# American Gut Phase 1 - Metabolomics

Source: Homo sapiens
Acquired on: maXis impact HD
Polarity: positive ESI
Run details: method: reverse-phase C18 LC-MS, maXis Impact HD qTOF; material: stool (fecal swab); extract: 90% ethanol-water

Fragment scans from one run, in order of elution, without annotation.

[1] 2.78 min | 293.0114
mz,intensity
125.0549,73
147.0932,51
154.9759,65
169.0809,56
192.0204,48
197.0368,87
200.9754,82
227.9492,68
232.0162,56
237.9838,56
251.0221,45
261.0995,65
270.8134,82
275.9211,98
283.0387,87
288.0009,93
293.0119,999

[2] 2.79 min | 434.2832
mz,intensity
89.0590,329
133.0851,445
177.1124,198
371.2245,42
415.2513,999
416.2533,219
432.2782,260

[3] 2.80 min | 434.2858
mz,intensity
89.0587,381
133.0852,312
134.0886,42
177.1107,146
221.1364,62
415.2524,999
416.2566,228
417.2615,48
432.2809,270

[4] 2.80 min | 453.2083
mz,intensity
157.8943,40
319.1326,56
344.1548,47
348.2989,52
393.2078,197
394.2261,53
451.1694,109
451.2137,999
453.2099,412

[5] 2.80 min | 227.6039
mz,intensity
119.0853,324
124.0288,519
131.0680,221
152.0547,208
161.0615,999
163.9440,480
181.0385,350
181.0703,246
186.9976,649
199.0967,389
205.0317,259
205.0887,350
206.9122,324
207.0532,324

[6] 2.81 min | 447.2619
mz,intensity
89.0581,260
103.0390,445
131.0690,71
133.0827,134
134.0895,61
175.0952,64
177.1093,158
191.0904,72
221.1419,64
235.1157,136
251.1478,49
383.2263,52
393.2070,84
411.2223,79
429.2326,999
430.2387,318
431.2377,45
447.2665,84

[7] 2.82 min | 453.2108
mz,intensity
393.2082,130
394.2071,41
451.2151,999
453.2156,101

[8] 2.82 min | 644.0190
mz,intensity
145.0162,80
228.9070,51
235.0065,90
242.9278,61
253.1397,67
267.0900,54
274.9287,131
327.1277,61
344.8888,64
347.9050,96
365.0911,74
386.1183,61
397.0215,115
418.8962,67
422.0852,67
433.0796,54
461.2140,77
518.0265,125
542.9475,128
567.1729,77
581.2475,74
582.0239,83
602.0204,365
615.9359,70
624.1536,61
640.9922,135
641.4972,58
644.0104,999

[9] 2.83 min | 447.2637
mz,intensity
89.0592,310
103.0376,505
133.0821,132
147.0639,193
149.9921,54
151.0934,51
163.0972,44
177.1089,176
207.1316,58
219.1190,41
235.1186,67
251.1462,51
279.1502,43
280.0446,53
280.1442,46
299.1803,58
353.2107,56
383.2243,66
393.2060,178
402.0256,41
411.2173,69
412.2195,49
429.2366,999
430.2299,118
431.1413,59
431.2422,66

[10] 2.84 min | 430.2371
mz,intensity
87.0428,193
89.0578,253
99.9841,62
103.0383,384
113.0490,62
133.0835,375
134.0841,115
148.0631,75
160.9873,58
177.0154,69
177.1093,178
178.0971,58
180.8897,55
208.9197,60
221.1333,87
231.0491,58
265.0471,67
270.0376,55
327.2078,138
328.0681,58
382.1437,82
383.2348,64
384.8557,69
399.0012,55
399.1527,69
415.2553,999
416.2804,71
417.8836,91

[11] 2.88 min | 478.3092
mz,intensity
89.0587,234
133.0849,313
177.1100,190
178.1147,55
221.1364,73
371.2307,43
459.2792,999
460.2863,200
461.2877,48
476.3066,531

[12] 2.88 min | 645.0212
mz,intensity
161.0280,622
163.0800,600
175.9857,444
195.9688,511
211.1528,888
219.0530,577
237.0798,533
309.9385,355
311.9424,511
333.0414,644
384.9453,511
395.1190,355
411.0292,400
455.9842,577
456.9803,799
466.1891,378
485.9634,466
493.1749,378
511.1382,444
518.0189,799
577.0606,844
581.0355,400
582.0172,422
602.0333,600
602.9987,489
629.1163,422
641.5259,489
645.0184,999

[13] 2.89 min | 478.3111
mz,intensity
87.0430,46
89.0582,400
133.0843,430
177.1114,268
221.1365,75
265.1614,68
459.2780,999
460.2843,278
461.2827,67
476.3068,600

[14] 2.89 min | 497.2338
mz,intensity
375.6765,42
437.2372,56
438.2380,74
495.1920,54
495.2417,999

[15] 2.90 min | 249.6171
mz,intensity
109.1007,545
161.0625,711
179.0285,575
189.0411,605
195.1432,484
197.0167,439
203.0549,303
205.0137,363
207.0493,999
227.1004,863

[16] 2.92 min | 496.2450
mz,intensity
136.0575,58
217.2678,28
246.9660,34
257.0551,35
308.8643,31
354.1253,54
381.0204,71
391.0079,28
395.9290,29
414.1674,46
420.8909,39
426.9395,43
431.0812,54
436.9326,43
437.1798,48
437.2369,628
464.9217,57
476.2757,26
494.1484,43
496.2462,999

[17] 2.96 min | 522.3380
mz,intensity
89.0585,300
133.0844,388
177.1116,165
221.1362,52
265.1667,53
503.3067,999
504.3093,232
505.3170,46
520.3325,949
522.3373,47

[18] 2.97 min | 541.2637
mz,intensity
129.0905,50
159.0007,59
160.1083,54
182.9926,54
184.0084,47
268.9186,40
290.9229,50
314.0857,47
331.2179,50
333.8829,57
353.8211,45
354.7889,54
362.9080,64
422.0013,43
423.2327,57
428.4288,47
441.1358,57
447.6792,76
480.9900,54
483.0380,62
493.9149,71
516.7938,43
518.1263,54
525.7964,43
534.2565,104
539.2458,66
539.2900,57
541.2616,999

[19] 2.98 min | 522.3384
mz,intensity
89.0584,490
90.0623,50
133.0847,510
177.1102,242
283.1786,41
459.2734,48
503.3053,999
504.3073,183
505.3092,63
520.3331,877
522.3363,67

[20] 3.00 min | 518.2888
mz,intensity
89.0584,482
103.0380,256
114.0607,62
125.0908,78
133.0852,688
134.0881,95
159.0108,74
175.0990,228
177.1106,643
178.0219,74
191.0616,57
191.0969,147
219.0298,64
221.1379,169
279.1151,69
309.1869,100
376.0582,69
383.2325,64
391.8058,66
399.1860,59
401.2415,104
411.2304,81
415.4069,62
473.2521,59
503.3057,999
504.3086,173
505.3244,62
518.2955,97

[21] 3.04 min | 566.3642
mz,intensity
89.0589,415
133.0847,278
177.1121,172
221.1358,52
547.3309,657
548.3398,117
549.3427,47
564.3591,999
566.3656,87

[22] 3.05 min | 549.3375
mz,intensity
87.0438,75
89.0582,680
103.0372,209
131.0692,106
133.0837,686
175.0950,75
177.1106,342
178.1117,42
221.1375,93
371.2253,52
437.2322,67
495.2485,81
503.3105,46
531.2665,74
547.3337,999
549.3305,84

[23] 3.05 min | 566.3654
mz,intensity
89.0588,227
133.0847,297
177.1122,138
547.3316,736
548.3345,182
549.3392,47
564.3591,999
566.3634,65

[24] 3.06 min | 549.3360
mz,intensity
87.0416,48
89.0588,453
103.0402,60
131.0674,51
133.0851,999
134.0885,69
175.0932,75
177.1100,278
221.1323,89
265.1593,63
283.1678,50
327.2033,51
353.2181,80
495.2460,50
547.3305,629

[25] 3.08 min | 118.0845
mz,intensity
91.0518,48
118.0864,999

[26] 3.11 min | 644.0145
mz,intensity
160.0988,70
205.9373,84
227.1111,98
240.0895,79
276.1449,59
309.9934,87
311.2567,76
332.9290,56
360.1598,62
366.7831,59
395.9015,93
396.8242,62
403.1362,56
409.0238,96
422.0529,59
428.9809,59
439.9549,59
451.0623,56
453.1059,121
570.9001,93
598.9366,70
602.0378,228
629.2167,59
641.0071,338
641.2403,430
641.5013,73
642.2720,65
644.0079,999

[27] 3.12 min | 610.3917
mz,intensity
87.0434,48
89.0585,238
133.0853,372
177.1107,73
591.3572,335
592.3591,97
608.3251,44
608.3849,999
610.3900,66

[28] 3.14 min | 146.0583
mz,intensity
117.0556,47
118.0636,450
122.0183,37
123.0259,50
134.0290,31
146.0589,999

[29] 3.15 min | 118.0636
mz,intensity
76.9316,160
118.0640,999

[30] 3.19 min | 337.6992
mz,intensity
89.0580,594
131.9325,337
133.0846,851
141.1634,351
144.0764,999
163.0249,297
175.1511,243
177.1065,904
187.1317,283
188.1044,756
189.0190,351
189.0383,378
218.9735,297
236.1264,378
251.0797,432
262.1191,594
271.1285,351
295.1947,324
299.8583,324
313.1991,257
315.1533,391
318.7004,257
321.1202,391
329.1829,324
331.2184,297
331.3582,675
332.1697,257
336.0898,311
